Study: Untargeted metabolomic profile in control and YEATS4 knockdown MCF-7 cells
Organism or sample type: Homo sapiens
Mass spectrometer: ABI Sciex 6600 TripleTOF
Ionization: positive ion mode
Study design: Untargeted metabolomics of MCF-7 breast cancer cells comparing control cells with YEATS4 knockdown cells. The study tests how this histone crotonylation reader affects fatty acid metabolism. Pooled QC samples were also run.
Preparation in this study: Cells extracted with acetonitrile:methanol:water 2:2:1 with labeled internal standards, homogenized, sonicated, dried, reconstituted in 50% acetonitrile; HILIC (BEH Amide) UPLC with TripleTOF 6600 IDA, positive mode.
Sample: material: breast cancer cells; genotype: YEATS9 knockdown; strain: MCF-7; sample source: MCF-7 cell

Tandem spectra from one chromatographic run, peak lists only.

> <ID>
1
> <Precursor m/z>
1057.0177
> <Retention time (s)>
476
Product m/z;Relative
1057.020;749
1053.815;500
1051.549;500
1034.967;500
964.529;500
950.435;749
941.509;500
941.406;999
941.276;500
892.974;500
223.874;250
184.078;999
179.150;250
59.085;250
$$$$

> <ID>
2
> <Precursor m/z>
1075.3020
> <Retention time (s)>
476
Product m/z;Relative
1057.422;500
1057.221;999
1053.829;500
941.272;500
648.209;500
647.194;500
613.201;500
568.211;500
566.039;500
337.002;250
317.091;500
263.121;250
239.999;250
184.074;500
$$$$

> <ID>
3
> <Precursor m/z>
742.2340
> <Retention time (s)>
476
Product m/z;Relative
742.225;999
724.229;210
667.199;62
613.187;971
538.138;78
484.142;238
355.089;94
169.102;47
102.054;62
101.072;47
84.047;62
76.023;78
72.082;87
70.068;47
$$$$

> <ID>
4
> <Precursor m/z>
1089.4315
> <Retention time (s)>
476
Product m/z;Relative
1089.437;999
1084.539;110
1084.215;355
1054.240;110
1054.021;110
927.384;275
742.225;145
742.068;110
613.201;145
562.230;183
528.211;871
366.167;145
204.097;110
45.071;72
$$$$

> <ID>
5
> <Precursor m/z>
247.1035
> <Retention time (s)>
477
Product m/z;Relative
224.249;44
223.765;44
219.110;44
202.088;44
149.074;44
148.067;125
144.031;44
136.067;999
121.054;44
94.074;22
92.031;22
84.052;44
70.068;22
56.056;22
$$$$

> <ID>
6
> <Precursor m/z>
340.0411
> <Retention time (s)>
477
Product m/z;Relative
322.030;152
280.965;153
262.955;999
236.937;84
218.931;111
184.083;84
136.062;111
131.050;84
130.055;84
99.055;56
86.096;484
85.045;56
76.040;56
71.076;56
$$$$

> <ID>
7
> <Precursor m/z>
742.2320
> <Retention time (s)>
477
Product m/z;Relative
742.232;999
724.228;212
620.852;127
613.186;704
484.151;211
355.086;262
186.102;85
141.068;85
101.072;127
86.098;85
84.048;85
72.082;127
70.068;85
44.051;85
$$$$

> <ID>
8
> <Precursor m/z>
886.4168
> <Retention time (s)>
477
Product m/z;Relative
867.655;999
819.040;999
805.039;999
742.255;999
613.218;999
501.280;999
494.447;999
308.104;500
294.818;500
280.169;500
248.153;500
184.082;999
86.098;999
70.070;999
$$$$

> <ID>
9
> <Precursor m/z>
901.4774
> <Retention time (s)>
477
Product m/z;Relative
901.473;999
524.747;44
502.274;44
498.838;44
484.482;44
482.149;44
332.210;44
327.145;44
306.749;44
295.154;44
274.694;44
243.142;44
234.155;44
205.134;44
$$$$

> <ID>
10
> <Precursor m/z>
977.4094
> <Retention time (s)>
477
Product m/z;Relative
977.398;999
901.802;247
901.519;198
815.356;99
780.440;99
614.172;99
528.204;198
450.214;99
414.183;148
355.139;99
247.120;99
204.094;49
184.083;99
168.070;99
$$$$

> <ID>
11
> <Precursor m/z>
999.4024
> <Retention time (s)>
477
Product m/z;Relative
999.392;999
977.411;701
916.263;281
756.087;281
367.143;140
348.402;140
306.685;140
299.168;140
261.855;140
259.271;140
211.149;140
204.094;140
144.075;140
98.127;140
$$$$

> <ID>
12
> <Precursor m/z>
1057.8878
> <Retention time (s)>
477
Product m/z;Relative
1057.874;999
1052.218;299
1051.867;299
999.748;299
999.401;448
901.498;299
893.469;299
892.973;448
892.486;448
395.289;299
345.180;448
308.936;149
259.011;149
226.022;149
$$$$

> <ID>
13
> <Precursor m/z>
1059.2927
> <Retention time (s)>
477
Product m/z;Relative
1059.296;999
1057.463;32
1057.303;32
1057.143;32
1056.316;32
1056.179;32
1054.622;32
1051.890;32
1050.099;32
1014.067;32
742.392;32
669.921;32
613.367;32
358.204;32
$$$$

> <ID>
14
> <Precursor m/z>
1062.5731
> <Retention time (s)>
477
Product m/z;Relative
1062.569;678
1060.138;32
1060.019;79
1059.868;259
1059.721;999
1059.580;938
1059.456;347
1059.292;198
1059.168;64
1056.316;32
669.899;32
635.158;32
184.089;16
48.074;16
$$$$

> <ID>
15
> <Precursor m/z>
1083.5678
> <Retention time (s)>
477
Product m/z;Relative
1083.566;393
1063.146;190
1063.009;384
1062.871;999
1062.711;970
1062.592;778
1062.436;466
1038.070;142
1037.568;237
1037.061;190
559.178;95
453.500;95
204.088;95
184.080;95
$$$$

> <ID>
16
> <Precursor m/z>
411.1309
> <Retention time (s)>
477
Product m/z;Relative
393.051;500
362.310;500
326.106;500
313.687;500
278.105;500
272.080;500
260.053;500
255.050;500
182.098;500
163.036;500
157.798;500
97.056;999
62.016;428
46.988;428
$$$$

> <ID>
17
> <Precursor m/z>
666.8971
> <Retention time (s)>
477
Product m/z;Relative
551.359;120
387.175;319
317.124;133
316.126;999
288.124;184
258.119;173
245.081;212
227.076;460
187.080;100
143.120;113
130.052;200
88.041;175
72.081;186
44.051;136
$$$$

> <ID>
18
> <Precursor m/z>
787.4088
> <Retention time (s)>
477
Product m/z;Relative
784.450;161
784.123;999
783.797;269
760.425;422
760.107;363
727.412;541
727.079;464
387.175;161
316.126;269
245.086;107
227.076;161
184.078;107
102.059;107
72.084;107
$$$$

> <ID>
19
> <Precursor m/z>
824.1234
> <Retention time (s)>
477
Product m/z;Relative
785.430;469
755.751;586
755.419;469
709.070;851
708.745;745
675.702;851
652.359;586
652.014;999
329.161;469
230.125;352
200.113;834
102.059;352
101.073;352
72.083;586
$$$$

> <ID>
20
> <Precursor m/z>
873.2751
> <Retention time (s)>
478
Product m/z;Relative
855.252;750
851.467;500
843.623;500
840.438;500
804.649;500
798.243;999
755.430;500
744.239;500
732.078;750
709.052;500
708.730;500
675.717;500
550.152;500
231.055;500
$$$$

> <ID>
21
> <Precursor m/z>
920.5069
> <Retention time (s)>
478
Product m/z;Relative
873.286;999
804.796;518
785.769;518
756.087;691
675.706;345
652.036;345
647.021;345
528.220;691
393.185;518
357.152;345
261.028;345
204.098;345
129.106;345
72.083;518
$$$$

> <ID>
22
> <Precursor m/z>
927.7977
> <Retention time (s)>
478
Product m/z;Relative
786.096;399
785.773;999
785.434;780
756.435;460
756.095;456
755.747;958
755.411;577
738.087;401
709.400;428
676.378;540
676.038;621
675.709;648
652.373;499
72.082;454
$$$$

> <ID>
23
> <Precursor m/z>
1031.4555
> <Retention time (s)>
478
Product m/z;Relative
1031.465;999
1027.362;263
1027.168;263
1026.948;350
1014.076;263
1013.360;263
1013.159;263
1012.953;757
1012.747;438
1012.555;350
973.132;263
927.644;263
785.111;263
755.759;263
$$$$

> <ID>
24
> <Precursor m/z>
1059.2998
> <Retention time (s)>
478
Product m/z;Relative
1059.305;999
1056.165;45
1031.461;60
1012.761;30
978.036;30
945.670;30
927.888;30
927.764;45
927.622;30
851.815;30
829.676;30
785.442;30
756.095;30
709.085;30
$$$$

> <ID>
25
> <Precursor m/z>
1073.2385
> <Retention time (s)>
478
Product m/z;Relative
1073.242;999
1060.014;73
1059.863;305
1059.726;668
1059.580;927
1059.433;642
1059.292;561
944.184;49
851.463;49
828.119;49
664.200;49
646.192;121
566.215;73
184.078;49
$$$$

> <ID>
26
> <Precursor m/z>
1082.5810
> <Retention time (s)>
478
Product m/z;Relative
1082.590;999
1073.560;162
1073.251;520
1060.001;162
1059.872;162
1059.735;162
1059.584;244
1059.442;325
1059.301;162
1053.618;162
673.264;162
651.146;162
184.076;162
73.005;81
$$$$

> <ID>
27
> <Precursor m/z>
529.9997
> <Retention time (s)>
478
Product m/z;Relative
376.942;599
360.031;400
348.084;400
296.960;599
280.915;999
250.105;400
206.069;400
200.944;400
178.081;400
136.067;799
124.014;200
97.031;799
86.095;200
85.024;200
$$$$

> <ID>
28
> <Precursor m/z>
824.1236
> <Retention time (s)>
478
Product m/z;Relative
785.110;376
755.769;376
738.075;376
709.070;282
708.733;282
676.388;376
676.037;862
675.709;594
670.404;282
652.699;470
652.369;947
652.035;999
560.654;282
72.082;470
$$$$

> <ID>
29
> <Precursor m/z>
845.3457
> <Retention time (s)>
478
Product m/z;Relative
845.358;143
843.451;95
804.441;95
798.771;95
785.788;95
784.217;95
708.729;95
675.701;95
670.404;95
652.355;95
566.673;95
552.293;95
240.140;95
180.095;999
$$$$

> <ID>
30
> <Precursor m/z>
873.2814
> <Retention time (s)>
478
Product m/z;Relative
873.281;999
867.476;52
855.239;105
802.481;52
798.254;130
744.231;105
732.222;52
669.196;52
550.151;52
308.108;52
226.813;26
200.126;26
184.079;52
180.099;52
$$$$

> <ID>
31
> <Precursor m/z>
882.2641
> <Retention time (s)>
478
Product m/z;Relative
873.684;309
873.555;944
873.293;617
864.523;309
755.236;999
744.212;309
738.235;309
662.046;309
613.161;309
573.172;309
550.165;309
355.748;309
316.113;309
104.059;309
$$$$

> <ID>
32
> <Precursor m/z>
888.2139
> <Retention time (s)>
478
Product m/z;Relative
886.061;666
882.821;999
882.350;999
882.191;666
879.205;666
838.874;666
826.218;666
755.225;666
403.235;333
387.163;666
359.341;333
320.206;333
213.094;333
204.092;666
$$$$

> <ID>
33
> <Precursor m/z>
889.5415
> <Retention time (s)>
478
Product m/z;Relative
886.751;325
388.165;260
387.172;767
316.125;999
288.131;363
$$$$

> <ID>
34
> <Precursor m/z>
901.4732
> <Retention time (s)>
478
Product m/z;Relative
890.165;51
889.830;467
889.490;999
889.159;311
888.828;26
886.755;26
387.155;26
351.140;13
316.130;39
276.154;26
243.076;13
227.811;13
209.085;13
204.096;13
$$$$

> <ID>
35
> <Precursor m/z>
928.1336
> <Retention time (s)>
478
Product m/z;Relative
901.809;599
855.502;599
828.458;599
785.780;599
785.433;599
785.110;599
755.758;599
732.747;599
732.397;599
709.395;599
86.095;400
84.084;400
72.082;999
70.068;400
$$$$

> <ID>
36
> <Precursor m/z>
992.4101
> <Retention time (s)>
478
Product m/z;Relative
992.411;999
979.041;47
928.491;47
928.002;71
927.887;47
830.340;95
731.309;47
699.403;47
676.034;47
528.223;118
465.201;71
447.486;24
447.174;24
361.171;24
$$$$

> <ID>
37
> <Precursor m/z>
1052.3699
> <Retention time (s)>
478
Product m/z;Relative
1052.381;883
992.512;162
992.393;628
873.285;487
789.930;162
374.243;81
345.422;81
316.150;81
247.954;81
232.827;81
228.259;81
210.113;81
184.085;162
180.093;999
$$$$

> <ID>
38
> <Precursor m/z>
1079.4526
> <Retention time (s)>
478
Product m/z;Relative
1079.442;999
1052.345;548
1030.954;274
427.327;274
292.826;137
289.681;137
269.778;137
265.964;137
204.082;137
184.081;137
180.099;274
168.078;137
161.890;137
120.868;137
$$$$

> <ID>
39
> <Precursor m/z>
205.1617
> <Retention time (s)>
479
Product m/z;Relative
143.166;313
130.127;418
128.077;313
110.064;418
100.078;915
84.082;209
83.051;999
82.066;778
74.027;209
72.044;209
71.051;522
60.083;522
58.025;104
55.053;104
$$$$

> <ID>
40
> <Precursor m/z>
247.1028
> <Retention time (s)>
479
Product m/z;Relative
202.081;25
190.077;50
176.061;38
174.086;25
162.088;25
148.066;81
136.069;999
119.041;38
112.041;79
94.040;25
84.048;25
83.048;25
70.067;38
56.050;50
$$$$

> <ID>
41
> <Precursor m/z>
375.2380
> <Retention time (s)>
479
Product m/z;Relative
375.239;999
257.126;35
246.189;114
228.176;197
187.108;41
169.101;253
152.074;39
129.104;28
127.091;55
117.106;252
100.080;509
84.082;35
60.081;39
58.067;35
$$$$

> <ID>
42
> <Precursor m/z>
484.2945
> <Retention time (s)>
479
Product m/z;Relative
484.293;999
375.236;496
355.085;124
351.251;93
231.049;93
228.184;93
211.029;62
206.063;62
177.042;155
169.098;62
130.053;62
117.108;62
100.081;155
84.079;62
$$$$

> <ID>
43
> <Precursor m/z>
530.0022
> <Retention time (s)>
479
Product m/z;Relative
530.007;393
484.293;999
450.029;262
432.020;262
394.939;262
376.931;524
355.091;262
296.967;393
280.911;524
250.103;524
216.989;262
184.074;393
136.069;262
97.033;524
$$$$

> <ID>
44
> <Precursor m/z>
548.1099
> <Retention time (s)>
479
Product m/z;Relative
539.128;666
450.017;999
437.180;666
432.029;666
428.045;666
376.915;666
295.110;666
293.102;666
185.082;333
184.085;333
136.070;999
109.011;333
106.845;333
42.999;666
$$$$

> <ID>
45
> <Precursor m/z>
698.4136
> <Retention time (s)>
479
Product m/z;Relative
601.359;189
504.298;999
407.247;189
310.194;284
221.094;94
213.126;94
186.001;94
168.849;94
141.113;94
119.921;94
115.127;94
86.103;94
83.007;94
70.067;189
$$$$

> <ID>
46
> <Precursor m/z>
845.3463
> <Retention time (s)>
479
Product m/z;Relative
768.756;277
760.579;277
698.396;415
504.288;415
341.822;139
310.174;139
306.168;139
304.159;277
290.148;139
193.033;139
185.078;139
180.089;999
86.099;277
74.064;277
$$$$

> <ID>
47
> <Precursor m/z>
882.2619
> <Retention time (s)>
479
Product m/z;Relative
845.456;314
845.256;314
755.209;999
738.224;314
680.188;471
550.141;314
429.244;314
194.812;157
187.097;157
186.943;157
184.079;314
180.089;314
136.080;314
70.069;314
$$$$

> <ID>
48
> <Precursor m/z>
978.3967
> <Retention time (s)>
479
Product m/z;Relative
978.390;999
975.364;54
882.442;54
882.174;81
841.713;54
838.247;54
816.343;81
654.266;54
528.220;134
451.177;107
366.163;54
331.132;27
255.744;27
204.098;54
$$$$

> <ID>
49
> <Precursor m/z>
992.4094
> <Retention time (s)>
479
Product m/z;Relative
992.402;999
978.386;200
930.500;60
882.195;60
830.364;60
528.226;90
395.861;30
387.257;30
370.909;30
366.166;30
335.187;30
204.094;60
184.079;30
165.168;30
$$$$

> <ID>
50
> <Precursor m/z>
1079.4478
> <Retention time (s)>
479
Product m/z;Relative
1079.442;999
992.419;676
819.747;340
528.204;340
511.236;170
506.380;170
505.144;170
453.940;340
435.970;170
214.067;170
184.074;340
151.192;170
109.910;170
90.918;170
$$$$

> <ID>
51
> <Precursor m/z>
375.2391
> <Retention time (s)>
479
Product m/z;Relative
375.242;999
316.158;24
271.147;23
246.189;85
228.183;121
187.118;45
169.103;298
152.078;31
127.091;60
117.106;231
100.080;431
84.086;34
60.084;63
58.068;57
$$$$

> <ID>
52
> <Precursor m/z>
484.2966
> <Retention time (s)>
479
Product m/z;Relative
484.290;999
375.237;696
355.086;80
231.049;40
228.183;100
187.112;40
179.050;40
177.044;100
169.100;137
145.064;40
117.106;159
112.049;40
100.078;148
84.081;40
$$$$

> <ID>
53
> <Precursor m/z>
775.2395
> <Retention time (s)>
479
Product m/z;Relative
775.235;999
757.236;380
739.214;176
550.156;294
484.290;392
484.139;235
355.084;118
302.149;118
276.150;118
274.098;118
228.144;118
186.085;118
120.089;118
86.099;118
$$$$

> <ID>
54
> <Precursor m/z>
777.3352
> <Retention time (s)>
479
Product m/z;Relative
775.400;366
775.224;999
775.071;921
676.386;366
676.050;366
652.359;366
358.199;275
200.111;366
159.081;275
102.058;275
101.075;458
84.045;711
72.083;537
44.052;275
$$$$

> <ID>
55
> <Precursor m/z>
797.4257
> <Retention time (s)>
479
Product m/z;Relative
585.326;178
556.851;178
545.770;267
404.391;178
354.851;178
255.852;178
213.117;178
185.084;178
184.080;999
120.086;178
86.102;356
84.051;178
72.081;267
70.064;267
$$$$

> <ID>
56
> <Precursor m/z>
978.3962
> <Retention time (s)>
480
Product m/z;Relative
978.392;999
960.374;38
816.356;77
528.217;119
526.600;26
451.196;112
415.168;51
397.155;26
366.153;38
356.133;26
355.150;26
247.105;26
204.095;51
184.078;26
$$$$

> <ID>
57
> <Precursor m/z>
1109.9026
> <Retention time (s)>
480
Product m/z;Relative
1109.900;999
1108.262;25
1106.910;25
1106.742;37
1099.721;25
1085.840;25
1080.340;25
978.907;25
978.397;93
960.805;25
$$$$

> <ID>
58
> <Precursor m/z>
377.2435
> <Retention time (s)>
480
Product m/z;Relative
377.246;999
230.187;190
228.183;190
187.122;190
170.106;190
169.111;190
118.112;95
117.105;190
102.045;95
101.085;190
100.080;476
84.087;95
60.077;95
58.063;95
$$$$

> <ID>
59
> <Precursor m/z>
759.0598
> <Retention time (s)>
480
Product m/z;Relative
700.434;675
699.438;539
596.370;405
581.364;675
571.381;999
555.353;405
399.256;405
258.155;405
257.171;405
240.139;405
147.123;405
129.106;675
120.085;405
101.073;405
$$$$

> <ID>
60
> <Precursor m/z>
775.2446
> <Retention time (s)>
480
Product m/z;Relative
775.243;999
757.244;803
646.186;401
550.156;602
484.133;803
307.342;201
301.792;201
276.141;201
274.103;401
222.103;201
219.851;201
184.072;201
167.079;201
70.068;401
$$$$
